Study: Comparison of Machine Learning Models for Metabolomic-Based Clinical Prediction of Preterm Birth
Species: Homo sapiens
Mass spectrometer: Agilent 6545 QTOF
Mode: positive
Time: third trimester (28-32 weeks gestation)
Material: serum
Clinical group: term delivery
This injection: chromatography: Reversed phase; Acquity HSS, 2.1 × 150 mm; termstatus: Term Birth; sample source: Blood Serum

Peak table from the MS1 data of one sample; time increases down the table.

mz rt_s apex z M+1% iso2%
212.062 313 1.1e3 - - -
213.110 313 4.7e2 - - -
553.317 313 5.2e2 - - -
263.124 313 1.2e3 - - -
135.044 313 8.6e2 - - -
281.134 313 5.2e2 - - -
210.111 313 4.9e2 - - -
405.208 314 8.3e2 - - -
167.106 314 6.0e2 - - -
160.957 314 4.1e2 - - -
194.117 314 1.3e3 - - -
885.521 314 5.0e2 - - -
252.128 314 1.1e3 - - -
317.192 315 1.7e3 - - -
312.143 315 5.5e2 - - -
996.588 315 4.2e2 1 63 -
207.158 315 1.0e3 - - -
316.172 315 7.7e2 - - -
731.757 315 6.0e2 - - -
135.080 315 6.0e2 - - -
959.565 315 4.1e2 - - -
291.111 315 1.5e3 - - -
299.181 315 7.7e2 - - -
728.749 315 6.4e2 2 65 -
739.739 315 5.0e2 - - -
266.174 315 5.0e2 - - -
217.106 315 4.7e2 - - -
922.879 315 4.6e2 - - -
491.489 315 4.4e2 3 73 -
200.128 315 4.0e2 - - -
283.114 316 2.6e3 - - -
428.229 316 6.9e2 - - -
243.120 316 6.2e2 - - -
191.068 316 5.1e2 - - -
732.259 316 5.5e2 - - -
222.110 316 8.8e2 - - -
241.140 316 4.1e2 - - -
295.151 317 1.6e3 - - -
297.130 317 1.6e3 - - -
123.057 317 8.9e2 - - -
96.960 317 4.8e2 - - -
325.169 317 4.0e2 - - -
279.119 317 1.4e3 - - -
386.240 317 5.8e2 - - -
155.107 317 4.2e2 - - -
321.130 317 1.4e3 - - -
171.081 317 4.1e2 - - -
206.115 318 1.6e3 - - -
144.062 318 5.7e2 - - -
343.171 318 2.2e3 1 17 -
208.130 318 2.1e3 - - -
231.157 318 1.9e3 - - -
223.093 320 1.8e3 - - -
186.149 320 6.1e2 - - -
327.176 320 5.2e2 - - -
287.124 320 3.9e2 - - -
479.281 320 2.7e3 1 19 -
450.241 320 7.5e2 - - -
449.234 320 6.8e2 - - -
218.094 320 5.3e2 - - -
231.022 321 2.1e3 - - -
209.114 321 1.5e3 - - -
267.156 321 1.2e3 - - -
245.114 321 9.0e2 - - -
200.128 321 5.4e2 - - -
325.124 322 1.5e3 - - -
163.073 322 8.4e2 - - -
91.504 322 5.8e2 - - -
193.997 322 4.1e2 - - -
153.091 323 1.2e3 - - -
293.135 323 9.2e2 - - -
167.038 323 6.5e2 - - -
194.086 323 2.5e3 - - -
209.048 323 1.5e3 - - -
472.256 324 5.0e2 - - -
208.064 324 4.9e2 - - -
240.193 324 4.5e2 - - -
96.023 324 4.4e2 - - -
207.099 324 2.3e3 - - -
277.140 324 7.9e2 - - -
69.994 324 5.8e2 - - -
250.074 324 4.8e2 - - -
216.069 324 4.3e2 - - -
197.117 325 1.2e3 - - -
272.185 325 1.0e3 - - -
311.145 325 5.5e2 - - -
331.171 325 4.9e2 - - -
291.119 325 4.6e2 - - -
213.120 325 7.7e2 - - -
362.222 325 7.2e2 - - -
179.106 325 3.9e2 - - -
197.078 326 1.9e3 - - -
638.723 326 1.9e3 2 60 -
619.750 326 1.5e3 2 67 -
630.740 326 8.6e2 2 78 -
213.043 326 4.1e2 - - -
523.307 326 1.5e3 - - -
127.538 326 6.4e2 - - -
247.087 327 8.7e2 - - -
101.043 327 7.9e2 - - -
493.260 327 4.4e2 - - -
373.181 327 8.0e2 - - -
107.070 327 5.6e2 - - -
425.299 328 1.5e3 1 25 -
221.078 328 1.5e3 - - -
283.114 328 7.9e2 - - -
494.267 328 5.6e2 - - -
121.557 328 4.4e2 - - -
223.169 328 1.1e3 - - -
359.008 328 6.5e2 - - -
183.081 329 4.6e2 - - -
386.240 329 4.3e2 - - -
182.190 329 5.8e2 - - -
123.081 329 2.0e3 - - -
287.146 329 1.9e3 - - -
343.171 329 1.5e3 - - -
213.049 329 8.1e2 - - -
279.119 330 1.4e3 - - -
125.096 330 8.8e2 - - -
255.057 330 4.0e2 - - -
171.101 330 1.5e3 - - -
284.057 330 6.1e2 - - -
109.064 330 4.7e2 - - -
155.060 330 4.2e2 - - -
208.085 330 1.3e3 - - -
192.071 330 5.7e2 - - -
135.048 330 5.3e2 - - -
335.143 330 5.2e2 - - -
95.086 330 4.7e2 - - -
225.043 330 4.5e2 - - -
125.541 331 1.8e3 - - -
268.084 331 1.2e3 - - -
253.104 331 1.0e3 - - -
165.067 331 9.1e2 - - -
180.033 331 8.0e2 - - -
415.163 331 7.6e2 - - -
214.143 331 6.1e2 - - -
291.179 331 5.8e2 - - -
283.049 331 5.4e2 - - -
421.179 331 5.0e2 - - -
139.006 331 1.3e3 - - -
567.333 331 1.1e3 - - -
259.119 331 4.0e2 - - -
215.127 332 1.4e3 - - -
233.138 332 9.9e2 - - -
156.560 332 9.8e2 - - -
223.093 332 1.6e3 - - -
299.181 332 5.3e2 - - -
291.119 333 6.2e2 - - -
277.102 333 9.5e2 - - -
178.086 333 8.6e2 - - -
375.197 333 5.9e2 - - -
287.232 334 8.6e2 - - -
132.080 334 5.4e2 - - -
225.146 334 8.1e2 - - -
243.044 334 4.1e2 - - -
202.017 335 2.4e3 - - -
206.996 335 4.1e2 - - -
269.135 335 2.6e3 1 11 -
239.125 335 1.6e3 - - -
208.034 335 1.3e3 - - -
241.103 335 1.1e3 - - -
217.989 335 7.2e2 - - -
267.120 335 1.3e3 - - -
283.151 335 1.3e3 - - -
101.060 335 9.4e2 - - -
262.986 335 6.1e2 - - -
234.992 335 5.8e2 - - -
137.054 335 4.9e2 - - -
235.153 336 1.1e3 - - -
197.114 336 1.1e3 - - -
331.151 336 4.3e2 - - -
345.187 337 5.0e2 - - -
281.098 337 9.1e2 - - -
112.990 337 6.6e2 - - -
351.110 337 9.0e2 - - -
245.174 337 5.8e2 - - -
403.228 337 5.0e2 - - -
208.130 337 4.9e2 - - -
271.114 338 2.7e3 1 12 -
217.081 338 1.7e3 - - -
161.065 338 7.9e2 - - -
86.517 338 5.7e2 - - -
482.189 338 5.6e2 - - -
202.112 338 5.1e2 - - -
305.160 338 2.7e3 2 25 -
99.080 338 2.3e3 - - -
172.028 338 2.0e3 - - -
235.092 338 1.5e3 - - -
238.142 338 8.6e2 - - -
286.169 338 6.5e2 - - -
117.091 338 6.2e2 - - -
377.046 338 5.8e2 - - -
307.150 338 4.8e2 - - -
191.128 338 2.8e3 - - -
292.070 338 2.7e3 1 11 -
188.000 338 1.2e3 - - -
71.086 338 9.5e2 - - -
465.199 338 6.8e2 - - -
156.067 338 5.9e2 - - -
611.359 338 5.2e2 - - -
211.100 338 5.2e2 - - -
218.086 338 5.1e2 - - -
189.089 338 5.0e2 - - -
209.079 338 4.0e2 - - -
136.056 339 7.5e2 - - -
109.101 339 7.3e2 - - -
123.091 339 4.8e2 - - -
126.549 339 4.4e2 - - -
201.096 339 4.8e2 - - -
155.107 339 4.6e2 - - -
211.131 339 4.2e2 - - -
360.056 339 3.9e2 - - -
303.119 339 4.5e2 - - -
177.088 340 1.9e3 - - -
419.224 340 7.0e2 - - -
184.206 340 5.4e2 - - -
191.031 340 5.3e2 - - -
205.133 340 4.7e2 - - -
234.111 340 1.8e3 - - -
186.221 340 9.7e2 - - -
122.096 340 7.2e2 - - -
273.120 341 6.4e2 - - -
188.107 341 4.9e2 - - -
205.083 341 2.1e3 - - -
416.314 341 1.2e3 - - -
142.122 342 4.8e2 - - -
239.161 342 8.0e2 - - -
181.120 342 7.6e2 - - -
220.130 342 5.7e2 - - -
267.156 343 7.5e2 - - -
494.300 343 6.8e2 - - -
207.158 343 8.5e2 - - -
139.112 343 4.0e2 - - -
176.071 344 1.0e3 - - -
192.065 344 7.8e2 - - -
130.065 344 6.7e2 - - -
280.164 345 8.6e2 - - -
278.174 345 4.5e2 - - -
228.196 345 6.7e2 - - -
245.174 346 2.3e3 1 17 -
151.070 346 8.7e2 - - -
315.176 346 5.3e2 - - -
135.117 346 5.1e2 - - -
228.098 346 4.8e2 - - -
301.117 346 4.5e2 - - -
104.008 346 4.0e2 - - -
355.125 346 1.3e3 - - -
153.127 346 9.1e2 - - -
224.126 346 6.2e2 - - -
183.078 347 2.5e3 - - -
98.984 347 9.8e2 - - -
227.125 347 4.5e2 - - -
227.164 347 4.4e2 - - -
463.249 347 6.9e2 - - -
186.068 347 4.1e2 - - -
357.187 348 2.6e3 1 16 -
537.323 348 2.4e3 - - -
332.211 348 1.4e3 - - -
90.507 348 1.2e3 - - -
203.104 348 5.9e2 - - -
309.129 348 4.8e2 - - -
160.957 348 4.2e2 - - -
164.070 349 5.9e2 - - -
238.142 349 5.3e2 - - -
507.276 349 3.9e2 - - -
200.128 349 1.9e3 - - -
123.081 349 8.6e2 - - -
314.231 349 8.4e2 - - -
359.007 349 6.3e2 - - -
444.309 349 4.7e2 - - -
241.140 349 2.1e3 - - -
274.140 349 1.3e3 - - -
269.098 349 5.4e2 - - -
169.085 349 5.0e2 - - -
327.176 350 1.0e3 - - -
538.326 350 5.6e2 - - -
215.114 350 4.3e2 - - -
251.088 350 1.5e3 - - -
225.110 350 8.9e2 - - -
336.086 350 5.4e2 - - -
188.000 350 2.6e3 - - -
156.068 350 1.1e3 - - -
112.991 350 9.7e2 - - -
246.130 350 6.3e2 - - -
334.137 350 5.5e2 - - -
273.070 350 5.2e2 - - -
90.976 350 4.2e2 - - -
202.113 351 2.5e3 2 31 -
343.066 351 2.4e3 - - -
155.038 351 2.1e3 - - -
107.966 351 2.1e3 - - -
425.211 351 2.1e3 1 20 -
337.093 351 1.8e3 - - -
419.194 351 1.7e3 1 20 -
297.061 351 1.6e3 - - -
223.048 351 1.6e3 - - -
219.089 351 1.0e3 2 33 -
298.172 351 7.4e2 - - -
190.000 351 6.9e2 - - -
550.176 351 6.6e2 - - -
455.170 351 5.7e2 - - -
462.023 351 5.6e2 - - -
469.191 351 5.0e2 - - -
307.157 351 2.6e3 2 36 -
321.121 351 2.1e3 1 16 -
161.065 351 1.5e3 - - -
229.075 351 1.4e3 - - -
291.051 351 1.3e3 - - -
403.228 351 1.3e3 - - -
377.046 351 1.2e3 - - -
313.148 351 1.1e3 - - -
117.091 351 8.1e2 - - -
296.107 351 6.1e2 - - -
243.940 351 6.0e2 - - -
456.140 351 5.9e2 - - -
331.617 351 5.7e2 - - -
217.082 351 5.3e2 - - -
567.166 351 5.2e2 - - -
365.048 351 4.4e2 - - -
303.080 351 4.2e2 - - -
231.106 351 4.2e2 - - -
341.189 351 4.1e2 - - -
281.097 351 2.7e3 - - -
212.098 351 2.5e3 2 18 -
360.056 351 1.8e3 - - -
324.134 351 1.0e3 2 39 -
327.142 351 7.1e2 - - -
345.157 351 6.3e2 - - -
533.186 351 5.9e2 - - -
140.068 351 5.5e2 - - -
259.101 351 5.1e2 - - -
279.072 351 4.5e2 - - -
428.044 351 4.3e2 - - -
314.148 351 4.3e2 - - -
339.094 351 4.0e2 - - -
432.163 351 3.9e2 - - -
205.083 352 2.6e3 1 15 -
220.085 352 5.1e2 - - -
332.119 352 4.1e2 - - -
235.091 352 2.3e3 - - -
71.086 352 1.9e3 - - -
100.082 352 4.0e2 - - -
86.517 352 6.9e2 - - -
203.065 352 5.8e2 - - -
329.192 353 1.4e3 - - -
237.109 353 1.3e3 - - -
263.132 353 5.8e2 - - -
156.051 353 5.3e2 - - -
98.975 353 4.4e2 - - -
375.234 353 1.8e3 - - -
136.056 353 1.6e3 - - -
290.043 353 8.4e2 - - -
196.130 353 6.4e2 - - -
285.065 353 5.8e2 - - -
253.104 353 4.6e2 - - -
241.104 354 1.5e3 - - -
581.348 354 1.5e3 1 28 -
283.150 354 1.5e3 - - -
265.103 354 1.1e3 - - -
179.599 354 7.7e2 - - -
281.135 354 6.5e2 - - -
430.330 354 5.9e2 - - -
274.658 354 4.2e2 - - -
105.051 354 6.4e2 - - -
129.091 354 4.8e2 - - -
305.136 354 4.5e2 - - -
181.122 354 3.9e2 - - -
355.125 355 1.6e3 - - -
156.138 355 8.7e2 - - -
301.117 356 4.5e2 - - -
229.141 356 9.7e2 - - -
273.166 356 8.6e2 - - -
279.156 356 1.5e3 1 15 -
625.375 356 9.0e2 1 38 -
233.078 357 2.8e3 - - -
179.105 357 1.1e3 - - -
374.214 357 8.3e2 - - -
223.130 358 2.3e3 1 15 -
327.176 358 1.1e3 - - -
152.016 358 9.2e2 - - -
209.078 359 9.7e2 - - -
157.122 359 7.2e2 - - -
195.099 359 1.3e3 - - -
287.182 359 1.0e3 - - -
139.112 359 9.5e2 - - -
224.127 359 4.6e2 - - -
219.098 359 6.1e2 - - -
144.138 360 1.5e3 - - -
295.151 361 9.9e2 - - -
669.400 361 4.8e2 - - -
346.195 361 4.7e2 - - -
149.023 362 1.5e3 - - -
280.018 362 7.7e2 - - -
217.047 362 6.4e2 - - -
181.122 363 5.8e2 - - -
239.028 363 4.7e2 - - -
142.122 363 4.0e2 - - -
177.148 364 5.5e2 - - -
309.129 365 1.2e3 - - -
